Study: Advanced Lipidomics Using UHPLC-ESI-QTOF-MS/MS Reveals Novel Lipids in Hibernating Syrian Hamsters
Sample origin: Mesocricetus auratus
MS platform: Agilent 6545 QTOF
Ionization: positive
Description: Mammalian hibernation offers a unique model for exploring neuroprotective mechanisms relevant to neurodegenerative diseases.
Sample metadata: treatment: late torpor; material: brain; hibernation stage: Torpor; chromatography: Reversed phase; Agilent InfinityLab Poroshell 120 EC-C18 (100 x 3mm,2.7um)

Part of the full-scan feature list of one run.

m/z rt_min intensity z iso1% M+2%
776.560 10.26 1.7e3 1 58 -
767.603 10.26 7.6e2 - - -
1122.548 10.26 7.2e2 1 73 -
367.269 10.26 6.8e2 - - -
956.584 10.26 6.0e2 - - -
872.627 10.26 5.6e2 - - -
835.607 10.26 5.1e2 - - -
979.498 10.26 4.8e2 - - -
774.542 10.28 9.2e2 1 60 -
908.586 10.28 5.9e2 - - -
122.054 10.30 6.0e2 - - -
202.180 10.30 5.8e2 - - -
796.523 10.31 5.1e2 - - -
138.055 10.31 4.8e2 - - -
624.604 10.31 4.6e2 - - -
813.619 10.35 1.4e3 - - -
400.343 10.35 5.7e2 - - -
151.120 10.35 5.4e2 - - -
232.930 10.36 5.8e2 - - -
132.139 10.38 5.1e2 - - -
814.623 10.40 5.4e2 - - -
400.292 10.41 6.8e2 - - -
314.933 10.41 5.8e2 - - -
119.049 10.41 5.3e2 - - -
230.957 10.43 1.1e3 - - -
202.962 10.43 6.4e2 - - -
172.097 10.45 7.3e2 - - -
166.086 10.45 5.3e2 - - -
168.151 10.45 4.9e2 - - -
148.954 10.46 1.1e3 - - -
714.586 10.46 7.8e2 - - -
151.122 10.46 4.9e2 - - -
740.555 10.46 4.6e2 - - -
246.928 10.46 4.6e2 - - -
190.942 10.48 2.5e3 - - -
251.183 10.48 5.0e2 - - -
277.146 10.50 4.6e2 - - -
286.232 10.53 7.4e2 - - -
185.013 10.53 4.5e2 - - -
186.994 10.55 5.5e2 - - -
361.223 10.55 5.1e2 - - -
382.281 10.56 6.0e2 - - -
926.597 10.58 2.2e3 1 57 23
313.274 10.58 1.1e3 - - -
551.504 10.58 9.9e2 - - -
640.621 10.58 9.4e2 - - -
607.567 10.58 5.0e2 - - -
402.232 10.58 4.9e2 - - -
662.592 10.58 4.5e2 - - -
715.589 10.58 4.5e2 - - -
789.619 10.60 1.3e3 1 47 -
126.127 10.60 5.2e2 - - -
324.229 10.60 5.1e2 - - -
144.927 10.60 4.9e2 - - -
882.633 10.60 4.6e2 - - -
1008.599 10.63 6.7e2 1 67 -
521.336 10.63 6.4e2 - - -
552.504 10.63 4.8e2 - - -
641.624 10.63 4.5e2 - - -
952.612 10.65 9.2e2 1 58 -
832.642 10.65 5.8e2 - - -
800.671 10.65 5.5e2 - - -
848.617 10.65 5.0e2 - - -
120.983 10.65 4.6e2 - - -
828.692 10.66 3.4e3 1 49 16
764.599 10.66 1.5e3 1 48 -
850.673 10.66 1.5e3 1 52 -
742.619 10.66 1.2e3 1 49 -
178.125 10.66 1.1e3 - - -
164.923 10.66 1.0e3 - - -
316.234 10.66 7.7e2 - - -
733.553 10.66 4.9e2 - - -
321.227 10.66 4.6e2 - - -
228.984 10.68 7.5e2 - - -
242.977 10.68 6.9e2 - - -
206.913 10.68 5.8e2 - - -
159.036 10.68 5.1e2 - - -
616.468 10.68 4.6e2 - - -
186.912 10.70 5.0e2 - - -
726.541 10.71 5.0e2 - - -
637.606 10.71 4.5e2 - - -
744.588 10.73 3.3e3 1 55 17
106.966 10.73 1.8e3 - - -
777.610 10.73 7.3e2 - - -
270.971 10.73 4.5e2 - - -
626.658 10.75 5.2e2 - - -
636.603 10.76 1.4e3 - - -
832.652 10.76 9.6e2 - - -
241.040 10.76 6.6e2 - - -
192.138 10.76 6.4e2 - - -
796.582 10.78 1.4e3 1 47 -
135.044 10.80 6.5e2 - - -
633.581 10.80 5.9e2 - - -
337.199 10.80 4.6e2 - - -
352.974 10.80 4.5e2 - - -
796.523 10.81 2.1e3 1 55 -
676.527 10.81 1.2e3 1 51 -
878.525 10.81 7.3e2 1 50 -
833.655 10.81 5.1e2 - - -
131.006 10.81 4.8e2 - - -
188.968 10.83 1.3e3 - - -
170.998 10.83 7.1e2 - - -
810.609 10.83 5.2e2 1 62 -
371.228 10.83 5.0e2 - - -
166.086 10.83 5.0e2 - - -
248.899 10.83 4.7e2 - - -
222.149 10.83 4.5e2 - - -
742.571 10.85 7.5e2 - - -
210.113 10.85 5.1e2 - - -
782.569 10.86 7.6e2 1 43 -
130.086 10.86 6.8e2 - - -
595.531 10.88 5.9e2 - - -
465.388 10.88 5.7e2 - - -
160.133 10.88 5.0e2 - - -
179.120 10.90 4.6e2 - - -
1091.476 10.90 4.6e2 - - -
208.133 10.91 7.2e2 - - -
1008.470 10.93 1.7e3 - - -
862.511 10.93 1.4e3 - - -
928.519 10.93 1.0e3 - - -
455.348 10.93 4.9e2 - - -
383.331 10.93 4.6e2 - - -
1090.472 10.95 8.4e2 - - -
339.290 10.95 7.3e2 - - -
778.640 10.95 7.0e2 - - -
905.501 10.95 5.9e2 1 90 -
918.512 10.95 5.7e2 - - -
577.519 10.95 5.6e2 - - -
815.635 10.96 3.8e3 1 50 20
796.666 10.96 1.5e3 1 57 -
878.481 10.96 7.3e2 - - -
103.956 10.96 6.9e2 - - -
902.525 10.98 3.1e3 1 49 -
814.677 10.98 2.1e3 1 59 -
1009.472 10.98 1.2e3 - - -
781.575 10.98 1.2e3 - - -
938.598 10.98 9.4e2 1 55 -
863.516 10.98 7.4e2 - - -
860.517 10.98 6.9e2 - - -
694.655 10.98 6.0e2 - - -
132.102 10.98 5.8e2 - - -
814.518 10.98 5.2e2 - - -
929.523 10.98 4.9e2 - - -
269.035 10.98 4.8e2 - - -
942.518 10.98 4.6e2 - - -
1000.522 11.00 5.7e2 - - -
374.328 11.00 5.5e2 - - -
381.340 11.00 5.3e2 - - -
870.671 11.00 5.3e2 - - -
806.571 11.01 1.4e3 1 45 -
416.373 11.05 4.5e2 - - -
1192.349 11.06 7.7e2 - - -
918.685 11.06 4.8e2 - - -
131.006 11.06 4.5e2 - - -
300.290 11.06 4.5e2 - - -
658.537 11.08 3.3e3 1 45 -
663.493 11.08 2.4e3 1 55 -
699.566 11.08 2.1e3 1 55 29
866.637 11.08 6.8e2 - - -
770.604 11.10 3.5e3 1 53 -
1187.352 11.10 3.4e3 - - -
786.681 11.10 3.1e3 1 51 21
1146.325 11.10 2.4e3 1 99 -
385.178 11.10 6.6e2 - - -
566.428 11.10 4.7e2 - - -
808.663 11.11 1.3e3 1 53 -
272.258 11.11 8.8e2 - - -
298.346 11.11 5.9e2 - - -
864.526 11.11 5.8e2 - - -
311.183 11.11 5.8e2 - - -
679.470 11.11 5.7e2 - - -
768.587 11.13 3.3e3 1 52 -
828.510 11.13 2.0e3 1 44 -
732.552 11.13 2.0e3 1 53 -
934.454 11.13 1.3e3 1 41 -
608.608 11.13 1.1e3 1 49 -
904.538 11.13 1.0e3 1 57 -
910.600 11.13 1.0e3 - - -
788.497 11.13 7.9e2 - - -
831.484 11.13 6.9e2 - - -
1018.621 11.13 6.7e2 - - -
828.659 11.13 6.3e2 - - -
786.500 11.13 5.4e2 - - -
828.688 11.13 4.5e2 - - -
936.617 11.15 2.8e3 1 47 -
892.653 11.15 2.0e3 1 54 -
371.162 11.15 7.4e2 - - -
462.291 11.15 6.7e2 - - -
854.505 11.15 6.6e2 - - -
1010.482 11.15 6.3e2 - - -
850.591 11.15 4.9e2 - - -
1055.329 11.16 2.4e3 1 58 28
800.619 11.16 1.5e3 1 47 -
824.543 11.16 7.7e2 - - -
221.117 11.16 7.7e2 - - -
824.617 11.16 7.0e2 - - -
1053.330 11.18 2.2e3 1 104 -
1012.303 11.18 1.6e3 1 99 97
318.278 11.18 6.7e2 - - -
279.159 11.18 5.6e2 - - -
457.289 11.18 5.3e2 - - -
151.123 11.18 5.3e2 - - -
440.358 11.18 4.9e2 - - -
743.612 11.18 4.8e2 - - -
563.465 11.18 4.7e2 - - -
689.523 11.18 4.6e2 - - -
761.596 11.20 3.0e3 - - -
171.154 11.20 7.9e2 - - -
805.581 11.21 1.6e3 - - -
879.589 11.21 1.3e3 1 57 -
898.597 11.21 1.3e3 1 52 -
922.541 11.21 8.4e2 - - -
914.589 11.21 7.4e2 - - -
129.109 11.21 6.9e2 - - -
411.317 11.21 5.9e2 - - -
300.289 11.21 4.7e2 - - -
816.590 11.23 2.8e3 1 54 -
592.566 11.23 2.5e3 1 49 -
838.533 11.23 2.4e3 1 60 -
610.577 11.23 2.2e3 1 55 -
892.608 11.23 1.5e3 1 79 -
388.317 11.23 1.4e3 - - -
852.571 11.23 1.1e3 1 70 58
828.623 11.23 9.2e2 - - -
793.556 11.23 8.5e2 - - -
571.430 11.23 6.7e2 - - -
974.610 11.23 6.4e2 - - -
616.472 11.23 5.6e2 - - -
273.185 11.23 5.6e2 - - -
133.086 11.23 5.5e2 - - -
333.299 11.23 4.9e2 - - -
838.630 11.25 3.5e3 1 49 17
456.285 11.25 1.1e3 - - -
234.185 11.25 1.0e3 - - -
758.567 11.25 9.6e2 - - -
942.547 11.25 8.5e2 - - -
355.368 11.25 7.5e2 - - -
319.284 11.25 6.7e2 - - -
338.255 11.25 6.2e2 - - -
484.413 11.25 5.6e2 - - -
639.612 11.25 5.5e2 - - -
498.400 11.25 4.9e2 - - -
689.513 11.26 1.5e3 1 48 -
770.628 11.26 1.4e3 - - -
616.464 11.26 6.6e2 - - -
559.385 11.26 6.5e2 - - -
457.409 11.26 6.2e2 - - -
936.530 11.26 5.9e2 - - -
210.197 11.26 5.6e2 - - -
425.335 11.26 5.5e2 - - -
250.144 11.26 5.2e2 - - -
437.352 11.28 3.0e3 - - -
902.629 11.28 2.7e3 1 63 -
725.582 11.28 1.8e3 1 50 -
415.274 11.28 1.7e3 - - -
841.650 11.28 1.4e3 1 64 -
896.685 11.28 9.9e2 1 83 -
131.162 11.28 8.2e2 - - -
713.564 11.28 8.1e2 - - -
918.624 11.28 8.0e2 - - -
818.637 11.28 7.2e2 - - -
515.347 11.28 7.0e2 - - -
383.268 11.28 7.0e2 - - -
815.516 11.28 6.9e2 - - -
465.331 11.28 6.7e2 - - -
830.482 11.28 6.1e2 - - -
613.511 11.28 5.1e2 - - -
854.525 11.30 3.3e3 1 50 20
403.361 11.30 2.4e3 - - -
684.557 11.30 1.8e3 1 48 -
572.452 11.30 1.7e3 - - -
636.592 11.30 1.4e3 1 61 -
666.637 11.30 1.3e3 - - -
618.578 11.30 1.3e3 1 62 -
842.600 11.30 1.3e3 1 61 -
741.598 11.30 1.2e3 1 60 -
952.521 11.30 9.7e2 - - -
465.388 11.30 9.5e2 - - -
905.605 11.30 7.5e2 - - -
711.588 11.30 7.2e2 - - -
1457.111 11.30 6.2e2 - - -
101.060 11.30 5.5e2 - - -
792.612 11.30 5.2e2 - - -
783.643 11.31 3.1e3 1 38 -
705.561 11.31 1.7e3 - - -
1480.106 11.31 1.3e3 1 82 -
960.469 11.31 1.3e3 1 58 -
766.517 11.31 9.9e2 - - -
857.500 11.31 9.1e2 - - -
824.698 11.31 8.2e2 - - -
584.525 11.31 6.4e2 - - -
367.270 11.31 6.3e2 - - -
471.324 11.31 5.9e2 - - -
878.525 11.33 3.4e3 1 48 36
711.660 11.33 1.4e3 - - -
984.469 11.33 1.3e3 1 47 -
764.573 11.33 1.3e3 1 67 -
814.513 11.33 1.3e3 - - -
870.518 11.33 1.0e3 - - -
790.513 11.33 1.0e3 - - -
1504.104 11.33 9.4e2 - - -
812.515 11.33 9.2e2 - - -
881.505 11.33 8.8e2 - - -
1502.087 11.33 8.3e2 - - -
727.544 11.33 7.9e2 - - -
1524.070 11.33 7.2e2 - - -
713.673 11.33 7.1e2 - - -
1547.058 11.33 6.6e2 - - -
484.384 11.33 5.6e2 - - -
670.536 11.35 3.0e3 1 48 -
725.677 11.35 1.8e3 1 60 -
894.518 11.35 1.3e3 - - -
739.691 11.35 1.1e3 - - -
639.631 11.35 9.9e2 - - -
692.666 11.35 9.6e2 - - -
976.522 11.35 8.2e2 - - -
336.311 11.35 7.7e2 - - -
133.086 11.35 7.7e2 - - -
699.658 11.35 6.9e2 - - -
904.523 11.35 6.1e2 - - -
374.327 11.35 6.0e2 - - -
667.666 11.36 2.8e3 - - -
686.531 11.36 1.5e3 - - -
610.514 11.36 1.1e3 - - -
646.492 11.36 7.6e2 - - -
692.517 11.36 6.4e2 - - -
782.571 11.38 1.4e3 1 74 -
1205.038 11.38 9.7e2 - - -
202.216 11.38 8.0e2 - - -
386.381 11.38 6.1e2 - - -
532.530 11.38 5.8e2 - - -
540.447 11.40 3.5e3 - - -
804.590 11.40 1.2e3 - - -
744.630 11.40 1.1e3 - - -
298.346 11.40 8.8e2 - - -
599.503 11.40 8.7e2 - - -
802.687 11.40 8.5e2 - - -
190.942 11.40 7.0e2 - - -
165.965 11.40 6.6e2 - - -
863.623 11.41 3.2e3 1 63 25
104.107 11.41 2.2e3 - - -
675.566 11.41 2.0e3 1 43 -
655.469 11.41 1.8e3 1 45 -
596.576 11.41 1.6e3 1 47 -
803.600 11.41 1.0e3 - - -
870.669 11.41 8.9e2 - - -
495.479 11.41 7.1e2 - - -
930.542 11.43 1.2e3 - - -
783.101 11.43 9.8e2 - - -
464.431 11.43 5.7e2 - - -
869.560 11.45 3.4e3 - - -
388.394 11.45 3.2e3 - - -
817.694 11.45 3.2e3 1 38 -
785.086 11.45 1.9e3 - - -
964.583 11.45 1.1e3 - - -
972.531 11.45 1.1e3 - - -
948.589 11.45 1.1e3 1 65 -
940.610 11.45 9.8e2 - - -
842.592 11.45 8.8e2 1 67 -
631.575 11.45 6.3e2 - - -
498.402 11.45 6.0e2 - - -
358.368 11.45 5.9e2 - - -
539.515 11.45 5.9e2 - - -
842.541 11.46 2.2e3 1 42 35
858.704 11.46 1.1e3 - - -
610.593 11.46 1.0e3 - - -
427.388 11.46 8.9e2 - - -
812.542 11.46 6.9e2 - - -
732.587 11.46 6.7e2 - - -
499.409 11.46 6.3e2 - - -
385.180 11.46 5.8e2 - - -
823.527 11.46 5.7e2 - - -
798.093 11.48 2.2e3 - - -
862.622 11.50 3.4e3 - - -
860.616 11.50 3.0e3 1 54 -
540.304 11.50 1.5e3 - - -
594.350 11.50 1.3e3 - - -
399.355 11.50 1.3e3 - - -
742.614 11.50 1.1e3 - - -
1550.208 11.50 1.1e3 - - -
479.405 11.50 9.7e2 - - -
920.690 11.50 9.1e2 - - -
269.034 11.50 6.4e2 - - -
701.582 11.51 2.8e3 1 62 -
681.486 11.51 2.1e3 1 52 -
792.554 11.51 1.7e3 - - -
643.529 11.51 1.1e3 - - -
493.420 11.51 8.5e2 - - -
1566.222 11.53 2.0e3 1 99 -
742.537 11.53 1.8e3 - - -
764.519 11.53 7.7e2 - - -
228.195 11.53 7.2e2 - - -
689.526 11.53 6.7e2 - - -
868.558 11.55 3.5e3 - - -
918.599 11.55 2.1e3 1 59 -
767.578 11.55 1.9e3 - - -
870.560 11.55 1.8e3 - - -
974.602 11.55 1.7e3 1 62 -
998.546 11.55 1.5e3 1 56 -
990.597 11.55 1.4e3 1 59 -
